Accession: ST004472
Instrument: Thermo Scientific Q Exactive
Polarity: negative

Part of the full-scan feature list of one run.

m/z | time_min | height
209.949 | 11.00 | 2.3e5
116.031 | 11.00 | 2.2e5
124.051 | 11.02 | 1.8e5
141.070 | 11.02 | 1.1e5
123.964 | 11.02 | 1.1e5
179.991 | 11.02 | 1.0e5
180.143 | 11.02 | 1.6e5
238.025 | 11.05 | 1.4e5
93.034 | 11.06 | 1.4e5
140.963 | 11.06 | 1.2e5
116.032 | 11.08 | 2.8e5
123.963 | 11.09 | 1.8e5
140.963 | 11.09 | 1.2e5
116.111 | 11.11 | 2.9e5
180.144 | 11.11 | 1.6e5
265.044 | 11.11 | 1.2e5
327.063 | 11.11 | 1.8e5
119.947 | 11.12 | 2.1e5
160.842 | 11.12 | 1.5e5
162.839 | 11.12 | 1.3e5
262.069 | 11.13 | 3.1e5
514.672 | 11.13 | 1.1e5
163.040 | 11.14 | 2.0e5
124.052 | 11.14 | 1.5e5
180.145 | 11.14 | 1.3e5
116.031 | 11.16 | 3.2e5
179.988 | 11.16 | 1.6e5
116.033 | 11.18 | 2.4e5
525.664 | 11.19 | 2.3e5
116.031 | 11.22 | 2.7e5
180.145 | 11.23 | 1.4e5
235.953 | 11.26 | 2.6e5
116.031 | 11.26 | 4.2e5
208.934 | 11.26 | 1.3e5
525.158 | 11.27 | 1.1e5
172.958 | 11.28 | 1.5e5
166.014 | 11.29 | 1.1e5
225.015 | 11.29 | 4.4e5
524.656 | 11.29 | 2.1e5
124.052 | 11.29 | 1.8e5
513.664 | 11.29 | 1.5e5
222.015 | 11.29 | 1.3e5
141.071 | 11.29 | 1.1e5
278.000 | 11.29 | 1.1e5
200.023 | 11.29 | 1.0e5
183.004 | 11.30 | 1.7e5
116.111 | 11.31 | 4.2e5
124.051 | 11.31 | 2.2e5
501.664 | 11.31 | 2.1e5
141.070 | 11.31 | 1.3e5
124.984 | 11.32 | 2.5e5
116.112 | 11.36 | 4.5e5
124.051 | 11.37 | 2.3e5
180.144 | 11.37 | 1.2e5
140.964 | 11.39 | 1.4e5
116.111 | 11.41 | 4.8e5
116.031 | 11.41 | 3.8e5
141.070 | 11.41 | 1.4e5
210.999 | 11.42 | 2.1e5
124.052 | 11.42 | 2.1e5
116.032 | 11.44 | 5.2e5
116.111 | 11.46 | 4.4e5
418.000 | 11.46 | 1.1e5
116.031 | 11.48 | 5.3e5
223.020 | 11.48 | 1.2e5
156.990 | 11.48 | 6.7e5
123.963 | 11.48 | 2.7e5
140.963 | 11.48 | 1.5e5
116.112 | 11.50 | 5.7e5
116.031 | 11.51 | 5.7e5
134.047 | 11.51 | 3.7e5
116.111 | 11.53 | 5.4e5
290.103 | 11.54 | 3.4e5
228.083 | 11.54 | 1.4e5
127.001 | 11.54 | 1.3e5
141.071 | 11.55 | 1.6e5
279.192 | 11.55 | 1.3e5
143.021 | 11.56 | 1.1e5
352.121 | 11.56 | 3.4e5
202.026 | 11.57 | 5.5e5
141.069 | 11.57 | 1.4e5
162.839 | 11.57 | 1.3e5
116.031 | 11.58 | 7.1e5
142.020 | 11.58 | 5.3e5
140.963 | 11.58 | 1.6e5
283.028 | 11.58 | 1.4e5
263.068 | 11.58 | 1.1e5
217.003 | 11.59 | 8.0e5
203.023 | 11.59 | 7.6e5
198.074 | 11.59 | 7.5e5
258.083 | 11.59 | 3.1e5
160.842 | 11.59 | 1.4e5
176.981 | 11.59 | 1.1e5
145.025 | 11.62 | 1.3e5
384.088 | 11.62 | 1.3e5
123.963 | 11.63 | 7.6e5
119.035 | 11.63 | 2.5e5
94.972 | 11.63 | 1.3e5
130.039 | 11.63 | 1.2e5
314.119 | 11.63 | 2.2e5
116.034 | 11.64 | 4.5e5
423.175 | 11.64 | 3.5e5
350.109 | 11.64 | 1.9e5
199.055 | 11.64 | 1.1e5
146.046 | 11.64 | 6.5e5
196.061 | 11.64 | 5.8e5
357.109 | 11.64 | 2.1e5
139.051 | 11.64 | 1.4e5
158.020 | 11.64 | 1.2e5
250.068 | 11.64 | 1.0e5
266.019 | 11.65 | 1.8e5
148.007 | 11.65 | 1.6e5
83.025 | 11.65 | 5.6e5
115.040 | 11.65 | 5.6e5
144.030 | 11.65 | 4.3e5
485.633 | 11.65 | 1.1e5
173.081 | 11.65 | 1.1e5
362.106 | 11.66 | 5.3e5
199.969 | 11.66 | 4.6e5
116.035 | 11.66 | 3.6e5
106.041 | 11.66 | 2.1e5
261.028 | 11.66 | 1.7e5
136.051 | 11.66 | 1.6e5
196.072 | 11.66 | 1.6e5
126.019 | 11.66 | 1.6e5
462.058 | 11.66 | 3.9e5
81.953 | 11.66 | 2.3e5
173.093 | 11.66 | 2.0e5
485.085 | 11.66 | 1.5e5
339.048 | 11.66 | 1.4e5
105.019 | 11.66 | 1.3e5
624.065 | 11.67 | 2.5e5
221.066 | 11.67 | 2.5e5
201.113 | 11.67 | 1.2e5
106.981 | 11.68 | 3.2e5
129.055 | 11.68 | 3.0e5
111.020 | 11.68 | 2.3e5
341.113 | 11.68 | 2.0e5
99.006 | 11.68 | 1.3e5
499.051 | 11.68 | 6.2e5
149.055 | 11.68 | 5.0e5
206.010 | 11.68 | 4.2e5
112.040 | 11.68 | 2.2e5
279.094 | 11.68 | 1.9e5
874.094 | 11.68 | 1.2e5
523.127 | 11.68 | 1.0e5
125.004 | 11.69 | 4.7e5
374.036 | 11.69 | 1.1e5
749.080 | 11.70 | 1.7e5
183.974 | 11.70 | 1.2e5
180.087 | 11.70 | 1.2e5
185.154 | 11.70 | 1.1e5
115.040 | 11.70 | 4.6e5
150.023 | 11.70 | 1.4e5
94.980 | 11.71 | 8.0e5
117.069 | 11.71 | 3.6e5
136.051 | 11.71 | 4.1e5
646.048 | 11.71 | 1.0e5
521.033 | 11.72 | 1.8e5
212.059 | 11.72 | 1.6e5
309.087 | 11.73 | 2.3e5
123.963 | 11.73 | 8.5e5
167.013 | 11.73 | 2.2e5
378.140 | 11.75 | 1.8e5
309.109 | 11.75 | 1.1e5
105.989 | 11.75 | 6.6e5
115.040 | 11.75 | 5.0e5
418.000 | 11.75 | 1.3e5
134.047 | 11.76 | 3.4e5
378.149 | 11.76 | 4.4e5
89.043 | 11.76 | 3.4e5
136.051 | 11.77 | 7.6e5
208.985 | 11.77 | 4.6e5
134.894 | 11.77 | 2.8e5
122.976 | 11.78 | 4.6e5
301.152 | 11.78 | 3.0e5
181.966 | 11.78 | 2.3e5
72.993 | 11.78 | 2.2e5
220.946 | 11.79 | 2.4e5
91.031 | 11.79 | 3.0e5
146.966 | 11.80 | 7.0e5
119.947 | 11.80 | 1.4e5
121.972 | 11.80 | 1.1e5
312.988 | 11.80 | 1.0e5
248.197 | 11.81 | 1.5e5
292.061 | 11.82 | 2.4e5
184.993 | 11.83 | 3.1e5
117.038 | 11.83 | 3.0e5
72.993 | 11.83 | 2.7e5
247.944 | 11.83 | 1.2e5
92.005 | 11.83 | 1.1e5
244.971 | 11.83 | 1.0e5
122.976 | 11.83 | 5.0e5
131.044 | 11.83 | 2.5e5
245.221 | 11.83 | 1.5e5
185.158 | 11.84 | 4.1e5
221.160 | 11.84 | 3.4e5
92.063 | 11.84 | 1.4e5
227.067 | 11.84 | 2.5e5
200.020 | 11.84 | 1.3e5
173.056 | 11.85 | 2.6e5
100.030 | 11.86 | 3.7e5
74.999 | 11.86 | 3.0e5
122.975 | 11.86 | 5.1e5
223.020 | 11.86 | 1.0e5
221.156 | 11.88 | 4.2e5
74.999 | 11.88 | 3.6e5
131.090 | 11.88 | 3.4e5
184.999 | 11.88 | 1.8e5
245.218 | 11.88 | 1.8e5
248.194 | 11.88 | 1.4e5
220.952 | 11.88 | 1.4e5
72.993 | 11.89 | 2.6e5
76.039 | 11.89 | 1.5e5
124.991 | 11.89 | 1.3e5
518.101 | 11.89 | 1.2e5
122.976 | 11.90 | 4.9e5
366.150 | 11.90 | 3.2e5
135.971 | 11.90 | 2.9e5
167.021 | 11.90 | 2.4e5
92.006 | 11.90 | 2.4e5
105.989 | 11.91 | 5.4e5
134.047 | 11.91 | 3.4e5
220.947 | 11.91 | 5.1e5
306.040 | 11.91 | 4.9e5
115.040 | 11.91 | 4.5e5
247.946 | 11.91 | 1.8e5
118.000 | 11.91 | 1.1e5
117.038 | 11.92 | 5.4e5
182.971 | 11.92 | 1.2e5
116.033 | 11.92 | 2.3e5
223.056 | 11.93 | 6.2e5
116.112 | 11.93 | 2.5e5
73.020 | 11.94 | 3.3e5
134.047 | 11.94 | 3.5e5
148.051 | 11.95 | 4.2e5
74.999 | 11.96 | 4.7e5
135.030 | 11.96 | 2.7e5
133.014 | 11.96 | 1.1e5
259.076 | 11.96 | 1.3e5
74.999 | 11.98 | 5.4e5
122.045 | 11.98 | 4.5e5
117.019 | 11.98 | 2.8e5
73.020 | 11.99 | 4.2e5
218.042 | 11.99 | 1.5e5
247.944 | 11.99 | 1.4e5
115.040 | 12.00 | 4.2e5
72.993 | 12.00 | 3.0e5
171.066 | 12.00 | 1.4e5
77.015 | 12.00 | 1.2e5
117.999 | 12.01 | 1.5e5
153.059 | 12.01 | 1.4e5
134.047 | 12.02 | 3.4e5
73.020 | 12.03 | 4.5e5
128.071 | 12.03 | 2.4e5
76.039 | 12.03 | 2.4e5
223.056 | 12.04 | 7.2e5
105.989 | 12.04 | 4.9e5
138.019 | 12.04 | 3.3e5
244.971 | 12.04 | 2.7e5
244.918 | 12.04 | 1.1e5
144.030 | 12.04 | 1.0e5
327.046 | 12.04 | 1.5e5
92.063 | 12.05 | 3.4e5
87.045 | 12.05 | 2.3e5
74.999 | 12.06 | 6.1e5
221.161 | 12.06 | 4.1e5
72.993 | 12.06 | 2.8e5
279.232 | 12.06 | 1.0e5
73.020 | 12.06 | 4.5e5
115.076 | 12.06 | 3.1e5
122.976 | 12.06 | 2.9e5
104.062 | 12.06 | 1.3e5
131.044 | 12.07 | 5.4e5
306.048 | 12.07 | 5.5e5
184.994 | 12.08 | 8.9e5
221.155 | 12.08 | 5.0e5
115.040 | 12.08 | 4.6e5
307.040 | 12.09 | 2.5e5
191.019 | 12.09 | 2.0e5
220.950 | 12.09 | 5.3e5
92.007 | 12.09 | 3.1e5
247.047 | 12.09 | 2.0e5
143.107 | 12.10 | 3.8e5
244.922 | 12.10 | 1.3e5
333.043 | 12.10 | 1.0e5
87.027 | 12.11 | 3.9e5
135.048 | 12.11 | 2.4e5
304.061 | 12.11 | 1.5e5
350.109 | 12.11 | 4.5e5
92.062 | 12.11 | 3.8e5
253.086 | 12.11 | 1.3e5
215.033 | 12.12 | 5.5e5
73.020 | 12.12 | 5.0e5
219.046 | 12.12 | 2.7e5
316.171 | 12.12 | 1.2e5
217.048 | 12.12 | 1.1e5
187.097 | 12.12 | 2.0e5
131.035 | 12.12 | 1.3e5
241.012 | 12.13 | 5.1e5
221.158 | 12.13 | 6.5e5
73.020 | 12.14 | 4.8e5
73.029 | 12.14 | 4.7e5
74.999 | 12.14 | 6.4e5
223.157 | 12.14 | 2.2e5
165.019 | 12.15 | 5.1e5
225.054 | 12.15 | 3.0e5
153.059 | 12.15 | 1.7e5
281.248 | 12.15 | 1.3e5
118.082 | 12.15 | 1.6e5
123.091 | 12.15 | 1.6e5
167.134 | 12.15 | 1.3e5
245.217 | 12.17 | 2.9e5
373.164 | 12.17 | 1.7e5
307.093 | 12.17 | 1.3e5
76.039 | 12.17 | 2.5e5
180.060 | 12.17 | 1.1e5
118.001 | 12.18 | 1.6e5
74.003 | 12.18 | 2.3e5
105.004 | 12.18 | 1.5e5
166.997 | 12.18 | 1.3e5
89.024 | 12.19 | 8.8e5
231.081 | 12.19 | 5.7e5
250.076 | 12.19 | 3.8e5
267.079 | 12.19 | 2.9e5
153.059 | 12.19 | 1.6e5
123.004 | 12.19 | 1.6e5
92.006 | 12.19 | 4.1e5
222.942 | 12.19 | 2.2e5
117.999 | 12.19 | 1.8e5
91.058 | 12.19 | 1.1e5
125.052 | 12.20 | 1.2e5
74.999 | 12.20 | 6.5e5
134.047 | 12.20 | 3.9e5
117.075 | 12.20 | 3.0e5
181.072 | 12.20 | 2.4e5
87.009 | 12.20 | 1.8e5
156.027 | 12.20 | 1.5e5
287.090 | 12.20 | 1.2e5
183.069 | 12.21 | 7.6e5
153.059 | 12.21 | 1.7e5
122.045 | 12.21 | 6.9e5
131.044 | 12.21 | 6.4e5
327.100 | 12.21 | 5.0e5
431.180 | 12.21 | 2.1e5
102.046 | 12.21 | 1.7e5
205.051 | 12.21 | 1.1e5
223.056 | 12.22 | 7.8e5
74.999 | 12.22 | 6.5e5
138.019 | 12.22 | 4.7e5
182.066 | 12.22 | 2.7e5
103.022 | 12.22 | 2.2e5
94.039 | 12.22 | 2.0e5
73.029 | 12.22 | 4.8e5
87.027 | 12.22 | 4.1e5
117.033 | 12.22 | 1.6e5
143.035 | 12.22 | 1.1e5
100.030 | 12.23 | 8.5e5
247.101 | 12.23 | 6.5e5
105.989 | 12.23 | 5.2e5
143.023 | 12.23 | 2.8e5
110.045 | 12.23 | 1.2e5
120.045 | 12.23 | 1.1e5
122.045 | 12.23 | 6.4e5
73.020 | 12.23 | 4.8e5
135.030 | 12.23 | 3.0e5
165.040 | 12.23 | 2.4e5
135.045 | 12.23 | 2.2e5
243.090 | 12.23 | 1.8e5
327.088 | 12.23 | 1.7e5
152.046 | 12.23 | 1.2e5
89.015 | 12.24 | 1.2e5
104.034 | 12.24 | 6.0e5
119.035 | 12.24 | 2.2e5
222.058 | 12.24 | 1.7e5
162.839 | 12.24 | 1.3e5
89.024 | 12.25 | 8.7e5
148.051 | 12.25 | 6.3e5
115.040 | 12.25 | 5.5e5
119.976 | 12.25 | 4.6e5
76.039 | 12.25 | 3.1e5
365.139 | 12.25 | 1.4e5
239.077 | 12.25 | 3.7e5
309.132 | 12.25 | 1.2e5
73.020 | 12.26 | 5.2e5
245.220 | 12.26 | 3.7e5
248.197 | 12.26 | 1.8e5
161.045 | 12.26 | 1.3e5
393.141 | 12.26 | 1.2e5
179.056 | 12.27 | 8.7e5
89.024 | 12.27 | 8.7e5
94.980 | 12.27 | 6.2e5
159.030 | 12.27 | 4.9e5
217.030 | 12.27 | 1.9e5
211.072 | 12.27 | 1.1e5
74.999 | 12.27 | 6.5e5
120.057 | 12.27 | 1.8e5
113.024 | 12.28 | 2.0e5
186.080 | 12.29 | 2.2e5
74.043 | 12.29 | 1.8e5
